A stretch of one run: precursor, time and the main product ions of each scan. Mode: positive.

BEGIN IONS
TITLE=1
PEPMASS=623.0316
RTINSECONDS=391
393.9672 22
413.9745 17
415.9709 14
455.9875 20
475.9902 24
477.9881 39
540.0072 100
541.0067 13
558.0165 37
623.0332 94
END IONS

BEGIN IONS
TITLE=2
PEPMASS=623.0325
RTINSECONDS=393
393.9692 23
413.9764 15
415.9706 14
455.9863 18
475.9942 20
477.9891 38
540.0059 100
541.0093 13
558.0165 35
623.0320 99
END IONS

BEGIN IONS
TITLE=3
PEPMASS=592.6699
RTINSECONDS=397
131.0859 7
156.0540 7
187.0405 5
293.1013 6
313.1494 6
359.0365 5
366.6906 7
556.3936 6
592.6702 100
END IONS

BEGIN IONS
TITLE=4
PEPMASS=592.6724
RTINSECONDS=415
137.0874 6
184.0304 5
184.0718 5
318.2302 4
415.2791 5
440.1770 5
590.6700 5
592.6763 100
END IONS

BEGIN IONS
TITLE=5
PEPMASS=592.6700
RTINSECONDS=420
239.1293 4
243.1246 4
289.1512 4
350.0372 4
360.9624 4
367.2816 4
525.0349 4
589.2054 4
590.6569 3
592.6772 100
END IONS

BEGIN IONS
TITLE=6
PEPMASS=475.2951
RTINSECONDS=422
153.0715 5
158.0616 4
251.0444 100
252.0514 21
284.1901 5
307.1091 59
308.1070 21
309.1186 4
363.1690 42
364.1758 13
END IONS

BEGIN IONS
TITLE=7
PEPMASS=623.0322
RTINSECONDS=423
331.9512 12
393.9710 22
413.9760 15
415.9719 12
455.9884 19
475.9939 21
477.9912 37
540.0068 100
558.0171 33
623.0347 89
END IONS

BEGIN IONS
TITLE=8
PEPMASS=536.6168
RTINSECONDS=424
154.0752 5
282.2728 9
284.3348 13
307.1136 14
363.1752 13
364.1475 4
441.2321 8
497.2802 30
498.2885 8
536.6107 100
END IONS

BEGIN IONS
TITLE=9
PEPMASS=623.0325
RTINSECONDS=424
331.9541 14
393.9699 26
413.9747 17
415.9726 14
455.9873 24
475.9941 25
477.9892 44
540.0062 100
558.0166 33
623.0343 87
END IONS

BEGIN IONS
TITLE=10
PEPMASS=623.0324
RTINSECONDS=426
331.9542 12
393.9699 24
413.9748 14
415.9744 13
455.9862 20
475.9927 23
477.9881 39
540.0057 100
558.0169 32
623.0332 89
END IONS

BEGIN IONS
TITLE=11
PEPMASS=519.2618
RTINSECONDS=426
123.0476 3
202.0537 5
251.0524 6
297.1142 3
307.1086 12
363.1656 16
364.1774 6
368.0013 4
519.2574 100
END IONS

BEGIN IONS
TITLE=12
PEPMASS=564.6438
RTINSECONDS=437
158.0012 3
193.2074 3
241.1059 3
282.2736 8
284.3397 5
291.8842 3
310.3086 11
336.2607 3
402.1401 3
564.6407 100
END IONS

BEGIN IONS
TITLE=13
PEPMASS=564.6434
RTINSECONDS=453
116.0627 2
174.9959 2
282.2801 11
283.2744 2
284.3352 2
310.3092 11
311.3167 3
327.3405 3
545.4838 2
564.6414 100
END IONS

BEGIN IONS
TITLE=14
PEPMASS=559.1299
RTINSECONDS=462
223.0658 6
224.0641 7
225.0431 17
227.0382 10
285.0166 9
287.0125 12
301.0532 10
302.0721 7
357.0729 10
559.1287 100
END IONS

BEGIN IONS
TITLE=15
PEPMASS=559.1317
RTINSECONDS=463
223.0599 6
225.0504 9
226.0373 12
227.0476 8
229.0194 5
287.0058 5
301.0593 12
356.0808 8
357.0640 11
559.1288 100
END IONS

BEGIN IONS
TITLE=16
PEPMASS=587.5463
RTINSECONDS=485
124.1076 5
162.9040 5
191.0163 5
234.2386 5
256.2605 7
284.1000 7
456.0091 5
476.0114 6
558.0215 13
587.5522 100
END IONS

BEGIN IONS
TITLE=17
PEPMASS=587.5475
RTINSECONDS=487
125.9974 8
174.1326 7
184.8900 11
279.0176 6
284.3317 7
296.3359 13
340.3889 7
346.8795 6
558.0160 31
587.5452 100
END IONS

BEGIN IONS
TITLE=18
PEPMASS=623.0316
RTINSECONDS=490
331.9525 16
393.9694 24
413.9761 16
415.9708 16
455.9861 22
475.9930 26
477.9886 41
540.0046 100
558.0147 36
623.0330 80
END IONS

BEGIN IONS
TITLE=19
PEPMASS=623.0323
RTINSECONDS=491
393.9696 23
413.9770 17
415.9714 15
455.9872 24
475.9931 24
477.9886 41
540.0051 100
558.0166 30
620.7049 12
623.0314 90
END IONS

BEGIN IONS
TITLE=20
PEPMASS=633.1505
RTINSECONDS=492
227.0379 6
286.0111 6
287.0028 7
301.0606 9
305.0127 5
355.0696 8
357.0653 8
359.0746 6
361.0327 5
633.1484 100
END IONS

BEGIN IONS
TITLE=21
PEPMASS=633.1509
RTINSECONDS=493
184.8876 10
224.0673 9
225.0560 8
286.0187 8
286.9999 7
355.0746 7
356.0754 11
357.0685 23
361.0307 9
633.1510 100
END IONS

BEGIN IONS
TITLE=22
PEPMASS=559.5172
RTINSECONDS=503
184.8869 5
242.8392 7
283.2661 6
284.3064 7
311.1793 6
317.1965 6
326.6537 5
329.1765 6
459.2315 7
559.5176 100
END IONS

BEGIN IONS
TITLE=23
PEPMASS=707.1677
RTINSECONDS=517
224.0621 5
225.0554 5
300.0627 5
301.0607 8
356.0688 6
357.0652 11
359.0316 5
360.0367 6
361.0266 5
707.1686 100
END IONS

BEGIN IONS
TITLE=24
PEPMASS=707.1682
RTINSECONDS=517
223.0634 6
224.0651 7
225.0584 5
299.0587 6
301.0601 7
355.0681 7
357.0686 9
358.0646 7
360.0259 5
707.1671 100
END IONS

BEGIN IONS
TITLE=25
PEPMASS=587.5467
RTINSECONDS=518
97.1088 6
118.0499 6
167.0903 5
282.3139 6
284.3228 7
288.9159 5
496.0148 5
558.0201 22
584.5847 6
587.5469 100
END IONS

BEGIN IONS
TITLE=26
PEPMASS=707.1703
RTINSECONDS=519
223.0623 13
299.0642 8
300.0642 11
301.0700 9
355.0684 9
356.0718 8
357.0597 18
360.0338 13
376.0832 8
707.1717 100
END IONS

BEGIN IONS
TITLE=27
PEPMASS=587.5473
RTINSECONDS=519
125.0030 4
216.9281 4
270.7516 4
284.3404 4
339.9003 6
393.9683 4
429.3853 4
558.0215 9
586.0471 6
587.5490 100
END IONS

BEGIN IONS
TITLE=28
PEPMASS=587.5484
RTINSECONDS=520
107.9707 5
128.0738 5
282.2776 5
284.3297 8
309.3337 4
380.8795 5
413.9352 5
558.0194 13
586.0475 8
587.5487 100
END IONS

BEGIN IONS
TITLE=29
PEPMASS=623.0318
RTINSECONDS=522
393.9699 27
413.9766 16
415.9723 15
455.9861 21
475.9935 24
477.9898 41
540.0063 100
558.0154 36
620.7051 30
623.0342 98
END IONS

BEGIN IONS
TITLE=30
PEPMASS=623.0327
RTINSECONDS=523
393.9719 27
413.9763 15
415.9740 15
455.9871 20
475.9935 26
477.9900 41
540.0068 100
558.0185 35
620.7065 28
623.0322 94
END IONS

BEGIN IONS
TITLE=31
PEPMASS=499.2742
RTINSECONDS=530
95.0783 3
171.0179 6
212.2352 6
213.2341 3
240.2577 3
283.2654 5
300.3329 11
332.0964 2
357.4008 3
499.2749 100
END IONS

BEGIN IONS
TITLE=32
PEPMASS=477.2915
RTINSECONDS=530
147.1181 14
177.0127 4
253.0423 100
254.0462 16
271.0529 12
309.1054 45
310.1071 11
327.1135 4
365.1659 18
366.1664 6
END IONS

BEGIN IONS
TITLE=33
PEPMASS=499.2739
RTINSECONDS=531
155.0250 7
156.0170 4
171.0172 10
184.8842 8
212.2292 6
230.2491 5
240.2796 5
260.0935 4
300.3298 7
499.2724 100
END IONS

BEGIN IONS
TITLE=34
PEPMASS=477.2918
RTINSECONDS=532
147.1197 10
148.1212 4
253.0441 100
254.0466 6
272.0522 6
294.0753 7
309.1034 45
310.1080 7
327.1151 4
365.1694 24
END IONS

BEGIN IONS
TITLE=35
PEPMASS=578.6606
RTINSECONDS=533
268.3005 10
272.2993 9
282.2751 15
296.3238 10
300.3237 7
324.3589 9
325.3582 7
352.3889 8
576.6313 17
578.6566 100
END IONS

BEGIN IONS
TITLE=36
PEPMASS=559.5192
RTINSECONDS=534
135.0093 7
163.0008 7
166.0257 7
177.1166 7
283.2585 9
285.8108 9
311.2894 8
371.0232 9
521.3448 8
559.5131 100
END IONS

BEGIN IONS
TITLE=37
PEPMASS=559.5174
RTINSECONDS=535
109.0804 9
121.0619 7
184.9013 6
226.9531 6
283.2570 6
313.3175 7
335.2414 6
557.3850 6
559.5158 100
END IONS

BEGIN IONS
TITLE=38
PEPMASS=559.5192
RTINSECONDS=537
109.0684 6
117.0897 6
195.1049 5
284.2943 6
311.2856 8
325.3882 6
465.1075 8
559.5170 100
END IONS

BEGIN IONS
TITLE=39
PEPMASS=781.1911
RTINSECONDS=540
223.0618 10
299.0617 9
300.0595 9
301.0612 9
355.0663 14
356.0692 15
357.0644 16
359.0318 11
360.0330 8
781.1835 100
END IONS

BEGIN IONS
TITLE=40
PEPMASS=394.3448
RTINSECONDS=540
134.0971 10
186.0538 6
207.1155 7
223.1256 6
225.0441 5
235.1268 6
317.1387 5
323.2602 8
325.0446 6
394.3444 100
END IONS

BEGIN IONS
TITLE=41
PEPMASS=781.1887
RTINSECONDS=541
184.0768 21
223.0699 13
225.0532 8
285.0111 11
300.0607 15
355.0664 21
356.0736 15
357.0723 20
361.0235 10
781.1901 100
END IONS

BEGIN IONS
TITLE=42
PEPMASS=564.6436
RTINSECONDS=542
281.2975 2
282.2781 11
283.2844 2
299.3057 2
309.3282 1
310.3092 11
311.3129 2
312.3603 2
327.3398 2
564.6436 100
END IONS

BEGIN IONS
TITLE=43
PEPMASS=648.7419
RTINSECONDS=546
219.0956 4
273.0124 4
282.2611 4
328.3550 4
335.1215 5
588.5671 4
592.6750 11
628.5522 4
646.7307 20
648.7341 100
END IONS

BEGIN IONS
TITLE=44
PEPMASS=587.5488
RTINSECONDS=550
212.9262 3
217.0014 3
245.0363 3
283.2623 3
296.3325 4
475.9842 3
558.0175 9
585.4305 3
585.5218 4
587.5464 100
END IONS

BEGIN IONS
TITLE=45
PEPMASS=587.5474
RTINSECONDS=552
217.0421 2
340.3976 2
377.1264 2
455.9897 4
475.9888 3
558.0053 5
584.5848 2
585.5714 3
586.0415 3
587.5441 100
END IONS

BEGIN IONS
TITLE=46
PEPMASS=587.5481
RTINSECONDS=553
175.0314 3
198.1860 3
239.1558 4
296.3291 4
340.3765 5
398.1300 3
558.0137 14
585.4837 3
586.0468 3
587.5477 100
END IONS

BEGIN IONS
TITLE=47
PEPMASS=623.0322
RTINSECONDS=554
393.9707 20
413.9774 13
415.9721 14
455.9869 19
475.9929 23
477.9874 38
540.0053 100
558.0161 31
620.7043 56
623.0308 92
END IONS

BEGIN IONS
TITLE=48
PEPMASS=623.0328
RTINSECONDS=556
393.9707 26
413.9763 16
415.9730 16
455.9868 21
475.9927 27
477.9897 39
540.0054 100
558.0182 36
620.7076 52
623.0322 79
END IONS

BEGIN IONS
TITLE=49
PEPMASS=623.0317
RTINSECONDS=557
393.9701 23
413.9755 12
455.9882 18
475.9953 24
477.9886 38
540.0056 100
541.0118 12
558.0156 36
620.7075 64
623.0329 99
END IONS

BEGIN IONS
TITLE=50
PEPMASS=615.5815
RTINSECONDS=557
107.0910 6
125.1021 9
136.0135 4
247.0080 6
269.2327 6
309.1448 7
458.2557 5
536.6163 5
613.5029 4
615.5789 100
END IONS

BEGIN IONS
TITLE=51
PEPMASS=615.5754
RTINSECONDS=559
162.0524 2
177.0937 1
181.1537 2
183.1808 2
187.9019 2
271.1065 2
284.2805 2
301.3157 2
311.3314 2
615.5833 100
END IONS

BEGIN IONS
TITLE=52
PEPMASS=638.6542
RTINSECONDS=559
133.0485 9
150.1444 11
309.3234 21
310.3114 100
311.3188 28
327.3341 59
328.3450 11
594.5936 8
635.6940 14
636.6924 18
END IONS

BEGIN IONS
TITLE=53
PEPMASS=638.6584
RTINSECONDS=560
309.3257 31
310.3117 100
311.3132 21
327.3371 53
328.3391 10
338.3414 5
593.6018 5
594.6014 6
635.6774 6
636.7095 10
END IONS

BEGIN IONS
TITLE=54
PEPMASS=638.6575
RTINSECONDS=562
309.3264 25
310.3102 100
311.3126 22
312.3160 3
327.3355 46
328.3348 9
356.3902 4
593.5959 13
635.7118 3
636.6985 3
END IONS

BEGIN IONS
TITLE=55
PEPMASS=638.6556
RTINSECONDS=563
309.3256 24
310.3106 100
311.3148 14
312.3151 3
327.3371 44
328.3401 10
356.3911 3
593.6016 11
594.5977 3
635.6972 4
END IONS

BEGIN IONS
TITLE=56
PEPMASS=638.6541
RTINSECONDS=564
282.2766 2
309.3243 18
310.3102 100
311.3133 21
327.3358 40
328.3405 8
593.5924 8
594.5936 3
636.6982 3
END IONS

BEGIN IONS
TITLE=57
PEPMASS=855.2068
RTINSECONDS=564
285.0091 17
299.0629 29
300.0607 18
301.0619 15
355.0694 48
356.0695 22
357.0702 27
361.0298 18
371.1017 14
855.2077 100
END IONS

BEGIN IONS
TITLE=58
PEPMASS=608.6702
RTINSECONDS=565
267.2669 22
281.2947 12
282.2814 40
296.3328 50
310.3095 24
327.3333 9
352.3933 23
353.4034 11
606.6847 48
608.6666 100
END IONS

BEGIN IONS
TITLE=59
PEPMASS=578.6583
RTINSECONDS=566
282.2706 7
296.3247 11
300.3240 37
301.3201 5
324.3646 8
340.3881 6
352.3896 10
562.6135 8
576.6232 13
578.6570 100
END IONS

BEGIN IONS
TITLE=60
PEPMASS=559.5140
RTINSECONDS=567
167.0690 4
173.1230 5
184.8914 4
219.1185 6
229.1372 4
270.3237 5
283.2637 4
295.1576 6
559.5192 100
END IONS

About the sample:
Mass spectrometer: maXis
Study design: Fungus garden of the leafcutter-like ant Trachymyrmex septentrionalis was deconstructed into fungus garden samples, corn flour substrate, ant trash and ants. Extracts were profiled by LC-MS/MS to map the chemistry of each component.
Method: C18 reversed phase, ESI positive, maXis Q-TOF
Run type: standard
Project: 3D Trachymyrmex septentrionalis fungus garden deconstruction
